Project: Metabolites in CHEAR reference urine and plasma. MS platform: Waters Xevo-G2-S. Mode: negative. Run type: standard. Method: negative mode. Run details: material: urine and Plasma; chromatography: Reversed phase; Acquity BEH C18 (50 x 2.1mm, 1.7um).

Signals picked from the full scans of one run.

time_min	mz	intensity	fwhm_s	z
5.71	300.990	2.8e3	11	-
5.71	537.010	2.2e3	25	-
5.71	414.985	1.9e3	20	-
5.71	385.014	1.8e3	17	-
5.71	338.980	1.8e3	12	-
5.71	526.992	1.8e3	37	-
5.71	627.016	1.7e3	13	-
5.71	254.980	1.7e3	10	-
5.71	475.017	1.6e3	14	-
5.71	370.988	1.6e3	16	-
5.71	399.017	1.5e3	13	-
5.71	176.997	1.4e3	21	-
5.71	617.012	1.4e3	16	-
5.71	669.016	1.4e3	6	-
5.71	520.988	1.4e3	10	-
5.72	437.015	2.2e3	22	-
5.72	388.990	2.2e3	10	-
5.72	408.989	2.0e3	13	-
5.72	324.999	1.9e3	7	-
5.72	472.998	1.8e3	9	-
5.72	318.986	1.8e3	28	-
5.72	266.985	1.8e3	16	-
5.72	545.018	1.7e3	16	-
5.72	257.007	1.6e3	7	-
5.72	604.998	1.6e3	7	-
5.72	435.018	1.6e3	8	-
5.74	134.865	2.2e3	59	-
5.74	180.917	2.0e3	10	-
5.74	262.998	1.9e3	23	-
5.74	405.016	1.9e3	8	-
5.74	376.984	1.8e3	7	-
5.74	573.005	1.8e3	10	-
5.74	460.996	1.7e3	8	-
5.74	342.990	1.7e3	6	-
5.74	517.013	1.5e3	7	-
5.74	241.006	1.5e3	16	-
5.74	418.985	1.5e3	9	-
5.74	439.022	1.4e3	20	-
5.76	304.989	2.2e3	12	-
5.76	453.008	2.1e3	8	-
5.76	278.999	1.9e3	9	-
5.76	507.009	1.8e3	10	-
5.76	481.009	1.8e3	23	-
5.76	386.993	1.8e3	12	-
5.76	469.010	1.7e3	7	-
5.76	190.922	1.7e3	8	-
5.76	389.011	1.6e3	5	-
5.76	598.997	1.6e3	8	-
5.76	619.031	1.4e3	23	-
5.77	310.996	2.2e3	9	-
5.77	309.005	2.2e3	12	-
5.77	436.987	1.5e3	20	-
5.77	437.023	1.5e3	11	-
5.77	665.021	1.5e3	5	-
5.77	607.004	1.5e3	17	-
5.77	462.982	1.4e3	9	-
5.79	391.000	3.0e3	21	-
5.79	242.987	3.0e3	8	-
5.79	300.995	3.0e3	9	-
5.79	374.989	2.4e3	11	-
5.79	490.997	2.2e3	16	-
5.79	252.990	2.0e3	6	-
5.79	231.934	2.0e3	4	-
5.79	274.991	1.9e3	9	-
5.79	434.993	1.8e3	12	-
5.79	353.000	1.7e3	10	-
5.79	416.990	1.6e3	9	-
5.79	475.003	1.4e3	11	-
5.81	336.990	2.3e3	17	-
5.81	281.000	2.3e3	14	-
5.81	450.997	2.0e3	11	-
5.81	408.996	1.9e3	23	-
5.81	352.983	1.8e3	11	-
5.81	333.008	1.7e3	9	-
5.81	500.989	1.7e3	20	-
5.81	222.998	1.7e3	31	-
5.81	209.005	1.6e3	25	-
5.81	337.016	1.4e3	10	-
5.82	264.996	2.7e3	17	-
5.82	354.990	2.7e3	9	-
5.82	338.992	2.6e3	16	-
5.82	334.992	2.4e3	18	-
5.82	499.004	1.9e3	25	-
5.82	463.013	1.8e3	14	-
5.82	483.001	1.8e3	10	-
5.82	347.004	1.7e3	11	-
5.82	367.006	1.7e3	5	-
5.82	469.017	1.5e3	11	-
5.82	550.990	1.5e3	25	-
5.82	619.011	1.4e3	24	-
5.82	639.031	1.4e3	7	-
5.84	323.016	2.6e3	13	-
5.84	373.004	2.6e3	13	-
5.84	328.997	2.5e3	12	-
5.84	378.994	2.1e3	6	-
5.84	398.997	2.1e3	11	-
5.84	381.007	2.0e3	13	-
5.84	152.901	1.9e3	10	-
5.84	298.990	1.8e3	11	-
5.84	416.997	1.8e3	8	-
5.84	445.005	1.6e3	14	-
5.84	208.999	1.5e3	8	-
5.84	504.988	1.4e3	12	-
5.84	335.006	1.4e3	9	-
5.84	603.008	1.4e3	6	-
5.86	218.992	3.0e3	6	-
5.86	276.999	2.5e3	16	-
5.86	441.007	2.3e3	13	-
5.86	246.994	2.3e3	12	-
5.86	170.986	1.9e3	22	-
5.86	302.980	1.9e3	19	-
5.86	412.998	1.9e3	23	-
5.86	462.991	1.9e3	7	-
5.86	240.992	1.9e3	8	-
5.86	539.001	1.8e3	11	-
5.86	152.896	1.7e3	30	-
5.86	202.989	1.7e3	6	-
5.86	145.933	1.6e3	31	-
5.86	567.019	1.5e3	23	-
5.86	385.008	1.5e3	8	-
5.86	206.989	1.4e3	19	-
5.86	375.007	1.4e3	5	-
5.86	280.985	1.4e3	7	-
5.86	431.013	1.4e3	13	-
5.86	273.004	1.4e3	9	-
5.88	296.994	2.4e3	23	-
5.88	216.910	2.2e3	30	-
5.88	320.997	2.1e3	19	-
5.88	471.014	2.0e3	25	-
5.88	394.989	1.7e3	6	-
5.88	426.995	1.7e3	7	-
5.88	494.994	1.6e3	6	-
5.88	361.014	1.5e3	12	-
5.88	457.021	1.4e3	11	-
5.88	244.993	1.4e3	9	-
5.89	344.997	2.3e3	5	-
5.89	403.003	2.0e3	6	-
5.89	437.004	2.0e3	10	-
5.89	289.011	1.9e3	9	-
5.89	492.991	1.9e3	28	-
5.89	615.029	1.8e3	7	-
5.89	353.007	1.7e3	17	-
5.89	379.003	1.6e3	4	-
5.89	270.831	1.6e3	9	-
5.89	637.000	1.6e3	5	-
5.89	422.985	1.5e3	7	-
5.89	435.014	1.4e3	6	-
5.91	264.988	3.4e3	9	-
5.91	341.001	2.9e3	14	-
5.91	389.002	2.1e3	7	-
5.91	331.001	1.9e3	13	-
5.91	283.003	1.9e3	7	-
5.91	180.991	1.7e3	23	-
5.91	485.002	1.6e3	40	-
5.91	349.005	1.6e3	8	-
5.91	487.004	1.5e3	20	-
5.91	579.001	1.5e3	9	-
5.91	365.013	1.4e3	18	-
5.93	358.994	2.3e3	10	-
5.93	465.005	1.9e3	7	-
5.93	312.986	1.7e3	6	-
5.93	288.987	1.6e3	11	-
5.93	296.986	1.5e3	18	-
5.93	194.902	1.5e3	12	-
5.93	520.989	1.4e3	11	-
5.93	497.016	1.4e3	8	-
5.95	453.000	2.5e3	17	-
5.95	250.994	2.0e3	20	-
5.95	224.997	1.9e3	24	-
5.95	262.987	1.6e3	13	-
5.95	252.987	1.6e3	9	-
5.95	599.017	1.5e3	16	-
5.95	595.011	1.5e3	16	-
5.96	351.004	2.7e3	26	-
5.96	242.986	2.6e3	8	-
5.96	448.999	2.4e3	13	-
5.96	316.986	2.2e3	12	-
5.96	438.992	2.1e3	6	-
5.96	506.998	2.0e3	11	-
5.96	179.883	2.0e3	27	-
5.96	302.993	1.9e3	5	-
5.96	587.016	1.8e3	13	-
5.96	535.011	1.7e3	8	-
5.96	182.921	1.7e3	12	-
5.96	145.929	1.7e3	6	-
5.96	633.022	1.6e3	26	-
5.96	468.994	1.6e3	21	-
5.96	493.015	1.6e3	38	-
5.96	601.027	1.6e3	11	-
5.96	711.030	1.5e3	11	-
5.96	595.028	1.5e3	8	-
5.98	78.959	2.9e3	142	-
5.98	455.013	2.8e3	12	-
5.98	187.942	2.8e3	8	-
5.98	333.002	2.5e3	23	-
5.98	352.997	2.2e3	12	-
5.98	192.989	2.2e3	8	-
5.98	367.013	2.2e3	11	-
5.98	423.004	2.1e3	10	-
5.98	220.984	2.1e3	12	-
5.98	309.000	2.1e3	8	-
5.98	505.010	1.8e3	13	-
5.98	218.996	1.8e3	12	-
5.98	395.000	1.8e3	9	-
5.98	212.997	1.6e3	18	-
5.98	531.014	1.4e3	20	-
5.98	533.002	1.4e3	10	-
5.98	543.016	1.4e3	7	-
6.00	401.016	2.1e3	21	-
6.00	377.003	2.1e3	17	-
6.00	98.956	2.0e3	61	-
6.00	613.011	1.9e3	7	-
6.00	519.017	1.8e3	22	-
6.00	473.013	1.7e3	10	-
6.00	419.002	1.7e3	10	-
6.00	573.021	1.6e3	13	-
6.00	541.016	1.5e3	19	-
6.00	651.035	1.4e3	19	-
6.00	451.022	1.4e3	13	-
6.02	268.982	2.1e3	8	-
6.02	371.000	1.9e3	12	-
6.02	317.005	1.8e3	9	-
6.02	228.987	1.8e3	7	-
6.02	385.007	1.7e3	9	-
6.02	321.000	1.7e3	17	-
6.02	383.016	1.7e3	13	-
6.02	346.987	1.5e3	23	-
6.02	386.987	1.5e3	9	-
6.02	597.031	1.4e3	10	-
6.02	456.997	1.4e3	9	-
6.03	300.998	2.6e3	11	-
6.03	291.013	2.0e3	16	-
6.03	266.983	1.9e3	6	-
6.03	284.991	1.9e3	6	-
6.03	432.995	1.9e3	10	-
6.03	230.997	1.7e3	8	-
6.03	647.016	1.4e3	19	-
6.03	477.010	1.4e3	18	-
6.05	264.993	2.6e3	6	-
6.05	325.000	1.9e3	13	-
6.05	581.000	1.6e3	15	-
6.05	363.007	1.5e3	11	-
6.05	532.992	1.5e3	14	-
6.05	408.983	1.4e3	5	-
6.05	513.012	1.4e3	12	-
6.07	356.987	2.0e3	11	-
6.07	152.899	2.0e3	8	-
6.07	362.989	1.7e3	8	-
6.07	101.941	1.6e3	17	-
6.07	681.013	1.5e3	11	-
6.07	419.019	1.5e3	25	-
6.07	337.019	1.5e3	13	-
6.07	500.997	1.4e3	8	-
6.08	356.993	2.3e3	12	-
6.08	304.985	1.9e3	13	-
6.08	328.988	1.9e3	14	-
6.08	422.997	1.8e3	7	-
6.08	474.994	1.7e3	7	-
6.08	420.992	1.7e3	14	-
6.08	507.012	1.6e3	6	-
6.08	446.994	1.5e3	6	-
6.08	661.015	1.5e3	12	-
6.08	260.994	1.4e3	8	-
6.08	334.981	1.4e3	9	-
6.08	589.027	1.4e3	9	-
6.10	338.987	2.4e3	11	-
6.10	334.998	2.3e3	16	-
6.10	467.005	2.3e3	8	-
6.10	234.996	2.1e3	18	-
6.10	603.013	1.6e3	14	-
6.10	292.991	1.5e3	10	-
6.10	527.000	1.5e3	20	-
6.10	403.010	1.4e3	17	-
6.12	341.005	3.7e3	6	-
6.12	258.997	2.2e3	12	-
6.12	320.992	2.1e3	12	-
6.12	237.891	2.1e3	8	-
6.12	348.992	2.0e3	28	-
6.12	170.989	1.9e3	25	-
6.12	543.010	1.6e3	9	-
6.12	472.989	1.6e3	11	-
6.12	399.020	1.5e3	14	-
6.12	469.035	1.5e3	22	-
6.12	509.009	1.5e3	10	-
6.12	495.011	1.5e3	14	-
6.12	433.020	1.5e3	22	-
6.12	667.028	1.5e3	8	-
6.12	458.990	1.4e3	13	-
6.13	286.999	2.6e3	12	-
6.13	302.993	2.2e3	7	-
6.13	471.006	2.1e3	14	-
6.13	451.002	2.1e3	8	-
6.13	455.018	2.0e3	9	-
6.13	240.991	1.9e3	10	-
6.13	252.997	1.8e3	4	-
6.13	405.011	1.7e3	23	-
6.13	396.995	1.7e3	10	-
6.13	331.012	1.7e3	7	-
6.13	180.918	1.6e3	13	-
6.13	699.028	1.4e3	9	-
6.13	487.024	1.4e3	11	-
6.15	132.868	2.1e3	58	-
6.15	269.000	1.8e3	7	-
6.15	434.998	1.8e3	13	-
6.15	98.954	1.8e3	4	-
6.15	340.985	1.7e3	14	-
6.15	514.999	1.6e3	13	-
6.15	394.995	1.6e3	9	-
6.15	441.006	1.5e3	6	-
6.15	223.003	1.4e3	11	-
6.15	600.999	1.4e3	8	-
6.15	490.985	1.4e3	8	-
6.15	313.003	1.4e3	7	-
6.15	454.983	1.4e3	16	-
6.15	459.006	1.4e3	9	-
6.17	354.988	2.7e3	10	-
6.17	300.989	2.4e3	6	-
6.17	373.012	2.3e3	18	-
6.17	318.991	2.2e3	11	-
6.17	226.997	2.1e3	14	-
6.17	463.014	1.9e3	11	-
6.17	365.007	1.7e3	16	-
6.17	623.016	1.7e3	7	-
6.17	615.003	1.6e3	14	-
6.17	683.044	1.5e3	8	-
6.17	506.994	1.4e3	6	-
6.18	228.991	2.7e3	7	-
6.18	337.004	2.3e3	7	-
6.18	326.990	2.3e3	11	-
6.18	428.997	2.1e3	8	-
6.18	276.995	2.1e3	8	-
6.18	196.900	2.0e3	7	-
6.18	404.992	1.8e3	7	-
6.18	412.995	1.8e3	13	-
6.18	479.019	1.7e3	10	-
6.18	273.002	1.7e3	7	-
6.18	256.983	1.5e3	9	-
6.18	629.030	1.4e3	10	-
6.20	372.997	2.6e3	10	-
6.20	247.003	2.1e3	13	-
6.20	285.003	1.9e3	12	-
6.20	192.991	1.9e3	9	-
6.20	401.001	1.8e3	9	-
6.20	180.928	1.7e3	20	-
6.20	399.013	1.6e3	8	-
6.20	341.013	1.5e3	12	-
6.20	577.002	1.4e3	9	-
6.20	360.992	1.4e3	8	-
6.22	228.988	2.6e3	7	-
6.22	309.003	2.5e3	7	-
6.22	355.002	2.2e3	18	-
6.22	134.864	2.1e3	19	-
6.22	294.991	2.0e3	10	-
6.22	350.987	1.8e3	27	-
6.22	296.995	1.6e3	7	-
6.22	515.016	1.5e3	26	-
6.22	317.006	1.5e3	5	-
6.22	298.995	1.4e3	8	-
6.22	677.018	1.4e3	8	-
6.24	359.003	2.6e3	6	-
6.24	284.994	1.9e3	10	-
6.24	242.989	1.8e3	11	-
6.24	376.992	1.8e3	5	-
6.24	418.995	1.7e3	7	-
6.24	437.015	1.7e3	5	-
6.24	266.993	1.6e3	10	-
6.24	395.013	1.5e3	18	-
6.24	293.001	1.4e3	10	-
6.26	380.998	1.9e3	11	-
6.26	346.995	1.8e3	12	-
6.26	128.929	1.7e3	37	-
6.26	487.012	1.4e3	10	-
6.27	100.933	2.0e3	6	-
6.27	336.997	1.5e3	6	-
6.29	230.958	3.2e3	9	-
6.29	178.979	2.5e3	17	-
6.29	129.937	2.5e3	6	-
6.29	357.002	2.4e3	10	-
6.29	494.765	2.3e3	4	-
6.31	562.714	2.5e3	6	-
6.32	706.657	1.7e3	5	-
6.34	630.738	3.3e3	6	-
6.34	324.993	1.9e3	10	-
6.34	235.927	1.6e3	7	-
6.34	264.988	1.4e3	7	-
6.36	145.930	2.4e3	30	-
6.36	368.998	1.4e3	17	-
6.38	228.963	3.0e3	8	-
6.38	734.621	2.1e3	5	-
6.38	704.653	2.0e3	13	-
6.38	772.583	1.7e3	13	-
6.38	555.696	1.6e3	6	-
6.39	480.807	3.8e3	6	-
6.39	630.722	3.6e3	9	-
6.39	702.662	3.6e3	8	-
6.39	698.657	3.2e3	5	-
6.39	207.922	2.1e3	6	-
6.39	328.816	1.8e3	7	-
6.39	846.578	1.7e3	17	-
6.39	184.970	1.6e3	8	-
